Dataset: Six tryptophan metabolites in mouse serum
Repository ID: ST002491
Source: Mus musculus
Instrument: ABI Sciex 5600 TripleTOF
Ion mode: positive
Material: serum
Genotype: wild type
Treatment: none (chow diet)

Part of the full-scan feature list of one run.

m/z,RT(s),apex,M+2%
682.591,1072,4.7e2,-
821.535,1072,2.3e2,-
83.996,1075,7.2e2,-
730.459,1075,6.7e2,-
432.751,1075,6.5e2,-
431.746,1075,6.5e2,-
407.745,1075,6.2e2,-
432.245,1075,6.2e2,-
476.312,1075,6.1e2,-
407.243,1075,4.8e2,-
754.138,1075,4.2e2,-
812.023,1075,3.7e2,-
599.501,1077,8.2e2,-
907.572,1077,5.9e2,-
834.533,1077,4.6e2,-
682.361,1080,1.1e3,-
847.592,1080,5.1e2,-
507.361,1080,4.6e2,-
846.542,1083,1.3e3,-
814.561,1083,1.2e3,-
687.439,1083,4.4e2,-
817.046,1083,3.8e2,-
745.556,1085,1.2e3,-
836.600,1085,1.2e3,-
800.575,1085,1.1e3,-
771.603,1085,1.1e3,-
851.586,1085,1.1e3,-
826.593,1085,9.1e2,-
325.211,1085,8.9e2,-
811.022,1085,8.5e2,-
788.660,1085,8.1e2,-
445.364,1085,8.1e2,-
705.543,1085,7.4e2,-
823.591,1085,7.1e2,-
824.027,1085,6.3e2,-
799.588,1085,5.1e2,-
824.647,1085,4.5e2,-
458.221,1085,4.4e2,-
716.562,1085,3.3e2,-
823.559,1088,1.3e3,-
805.004,1088,1.3e3,-
826.530,1088,1.2e3,-
892.584,1088,1.1e3,-
875.583,1088,1.1e3,-
836.611,1088,1.0e3,-
211.169,1088,9.2e2,-
804.026,1088,9.1e2,-
848.648,1088,8.7e2,-
809.520,1088,8.3e2,-
839.210,1088,7.8e2,-
843.557,1088,7.2e2,-
802.627,1088,7.1e2,-
756.168,1088,6.6e2,-
796.522,1088,6.2e2,-
520.339,1088,6.1e2,-
717.559,1088,5.9e2,-
213.109,1088,4.4e2,-
817.639,1088,3.2e2,-
313.272,1090,1.2e3,-
906.569,1090,1.2e3,-
774.541,1090,1.2e3,-
868.697,1090,1.1e3,-
864.510,1090,7.2e2,-
871.543,1090,6.9e2,-
297.278,1090,5.9e2,-
608.463,1090,5.8e2,-
842.556,1090,5.7e2,-
374.935,1090,5.0e2,-
335.126,1090,3.9e2,-
824.542,1090,3.7e2,-
876.600,1090,3.5e2,-
793.553,1093,1.3e3,-
838.155,1093,1.2e3,-
857.572,1093,9.7e2,-
789.549,1093,8.2e2,-
896.541,1093,7.7e2,-
650.433,1093,6.2e2,-
852.554,1093,5.1e2,-
918.086,1093,5.1e2,-
812.604,1096,1.3e3,-
813.538,1096,1.1e3,-
825.535,1096,9.7e2,-
339.288,1096,9.4e2,-
756.145,1096,8.3e2,-
816.822,1096,7.9e2,-
896.562,1096,7.6e2,-
419.751,1096,4.9e2,-
435.769,1096,4.7e2,-
496.420,1098,9.6e2,-
857.585,1098,7.9e2,-
501.375,1101,1.1e3,-
838.568,1101,8.8e2,-
496.338,1101,8.5e2,-
848.032,1101,5.2e2,-
414.324,1101,3.9e2,-
709.512,1103,1.1e3,-
678.470,1103,1.1e3,-
765.524,1103,9.1e2,-
690.468,1103,7.3e2,-
806.053,1103,6.5e2,-
866.572,1103,5.8e2,-
184.072,1103,4.9e2,-
774.633,1103,4.8e2,-
838.516,1103,4.4e2,-
724.523,1106,1.0e3,-
775.553,1106,7.8e2,-
839.522,1106,6.9e2,-
837.033,1106,6.7e2,-
827.536,1106,4.3e2,-
443.329,1106,4.0e2,-
822.538,1109,1.3e3,-
801.579,1109,9.6e2,-
821.534,1109,6.9e2,-
756.157,1111,1.2e3,-
599.494,1111,9.0e2,-
880.478,1111,8.0e2,-
837.547,1111,5.3e2,-
894.591,1111,4.3e2,-
108.080,1111,3.3e2,-
766.658,1111,3.2e2,-
413.321,1114,1.1e3,-
834.522,1114,8.4e2,-
840.946,1114,6.8e2,-
824.530,1114,6.5e2,-
419.744,1114,5.3e2,-
717.558,1114,4.0e2,-
432.249,1116,1.3e3,-
122.096,1116,9.8e2,-
387.161,1116,7.7e2,-
423.767,1116,7.4e2,-
421.751,1116,6.7e2,-
403.779,1116,3.9e2,-
800.551,1119,1.3e3,-
792.701,1119,1.3e3,-
367.322,1119,1.1e3,-
805.599,1119,9.6e2,-
338.339,1119,4.7e2,-
823.026,1119,4.5e2,-
783.068,1119,3.9e2,-
604.288,1119,3.6e2,-
749.493,1119,3.0e2,-
892.869,1122,1.3e3,-
741.522,1122,9.7e2,-
807.067,1122,7.7e2,-
793.039,1122,4.8e2,-
795.571,1124,1.3e3,-
764.558,1124,1.3e3,-
798.589,1124,1.2e3,-
836.545,1124,1.2e3,-
826.581,1124,1.1e3,-
385.167,1124,1.0e3,-
406.744,1124,9.3e2,-
742.532,1124,9.0e2,-
835.533,1124,9.0e2,-
748.519,1124,7.1e2,-
799.554,1124,7.1e2,-
353.154,1124,4.6e2,-
420.754,1127,9.9e2,-
806.004,1127,9.4e2,-
816.693,1127,7.7e2,-
433.749,1127,7.1e2,-
786.540,1127,6.9e2,-
808.040,1127,6.6e2,-
524.368,1127,5.2e2,-
412.270,1127,4.6e2,-
836.896,1127,4.2e2,-
865.524,1129,1.1e3,-
686.435,1129,1.1e3,-
664.457,1129,1.0e3,-
750.540,1129,9.7e2,-
504.343,1129,8.0e2,-
430.747,1129,8.0e2,-
771.572,1129,7.8e2,-
250.176,1129,7.7e2,-
609.895,1129,7.5e2,-
876.592,1129,6.9e2,-
842.560,1129,6.4e2,-
790.671,1129,5.8e2,-
502.326,1129,5.4e2,-
824.568,1129,5.3e2,-
827.615,1129,5.2e2,-
794.714,1129,4.6e2,-
716.549,1132,1.2e3,-
774.585,1132,1.1e3,-
858.599,1132,7.0e2,-
813.026,1132,6.8e2,-
816.628,1132,6.2e2,-
431.254,1132,3.2e2,-
789.534,1134,1.2e3,-
803.599,1134,1.1e3,-
716.559,1134,1.0e3,-
643.282,1134,9.2e2,-
621.300,1134,8.8e2,-
861.496,1134,8.2e2,-
829.045,1134,7.8e2,-
913.850,1134,7.5e2,-
765.515,1134,7.2e2,-
433.246,1134,6.9e2,-
824.040,1134,6.2e2,-
783.081,1134,5.9e2,-
860.502,1134,4.9e2,-
810.533,1137,1.2e3,-
814.535,1137,1.1e3,-
756.168,1137,9.4e2,-
787.524,1137,7.0e2,-
409.247,1137,5.5e2,-
831.058,1137,5.4e2,-
406.752,1137,5.0e2,-
897.528,1137,4.7e2,-
399.339,1137,4.4e2,-
435.307,1137,3.5e2,-
732.602,1137,2.8e2,-
844.523,1140,1.3e3,-
778.046,1140,1.2e3,-
603.289,1140,1.1e3,-
825.034,1140,1.1e3,-
226.181,1140,1.1e3,-
886.507,1140,1.0e3,-
826.038,1140,1.0e3,-
407.344,1140,1.0e3,-
814.563,1140,1.0e3,-
184.072,1140,9.9e2,-
790.629,1140,9.6e2,-
822.557,1140,9.4e2,-
429.369,1140,9.3e2,-
840.953,1140,8.1e2,-
768.549,1140,6.9e2,-
800.529,1140,6.9e2,-
781.051,1140,6.8e2,-
420.748,1140,6.7e2,-
410.758,1140,5.8e2,-
818.049,1142,1.2e3,-
891.806,1142,1.2e3,-
793.712,1142,1.0e3,-
872.563,1142,1.0e3,-
788.518,1142,9.4e2,-
878.563,1142,7.5e2,-
802.621,1142,6.5e2,-
228.195,1142,5.6e2,-
213.109,1142,4.7e2,-
743.568,1145,9.2e2,-
865.533,1145,8.1e2,-
408.745,1145,7.9e2,-
788.546,1145,7.1e2,-
706.531,1145,6.5e2,-
430.753,1145,6.0e2,-
741.521,1145,5.5e2,-
195.100,1145,4.6e2,-
390.770,1145,4.0e2,-
801.537,1147,1.3e3,-
701.554,1147,1.1e3,-
769.556,1147,7.9e2,-
496.338,1147,7.4e2,-
406.746,1147,4.4e2,-
856.592,1147,4.2e2,-
307.263,1150,1.1e3,-
880.472,1150,8.4e2,-
411.765,1150,8.0e2,-
928.470,1153,1.2e3,-
906.488,1153,6.7e2,-
78.999,1160,6.7e1,-
55.007,1163,1.4e2,-
243.884,1166,2.5e2,-
173.079,1166,1.1e2,-
215.887,1166,1.1e2,-
240.885,1166,9.4e1,-
53.844,1166,7.7e1,-
313.810,1168,2.4e2,-
353.831,1168,2.3e2,-
312.806,1168,1.7e2,-
184.885,1168,1.3e2,-
412.728,1168,8.9e1,-
119.087,1168,6.3e1,-
77.343,1168,4.6e1,-
212.880,1171,4.4e2,-
370.834,1171,3.7e2,-
253.907,1171,3.3e2,-
331.885,1171,2.0e2,-
365.785,1171,1.5e2,-
429.732,1171,1.3e2,-
225.912,1171,9.2e1,-
163.074,1171,7.3e1,-
479.709,1173,1.3e2,-
245.856,1173,1.1e2,-
286.881,1173,1.0e2,-
254.909,1173,1.0e2,-
348.781,1173,1.0e2,-
166.898,1173,7.9e1,-
148.932,1176,2.2e2,-
282.836,1176,1.0e2,-
274.856,1179,2.5e2,-
149.955,1179,2.3e2,-
358.809,1179,2.3e2,-
229.882,1179,9.6e1,-
402.807,1179,8.6e1,-
260.865,1181,2.9e2,-
283.827,1181,2.3e2,-
270.888,1181,2.2e2,-
307.860,1181,1.3e2,-
414.264,1181,1.1e2,-
480.716,1184,4.0e2,-
496.712,1184,2.7e2,-
116.051,1184,1.7e2,-
392.816,1184,1.6e2,-
246.368,1184,1.3e2,-
121.967,1184,1.3e2,-
137.963,1184,8.6e1,-
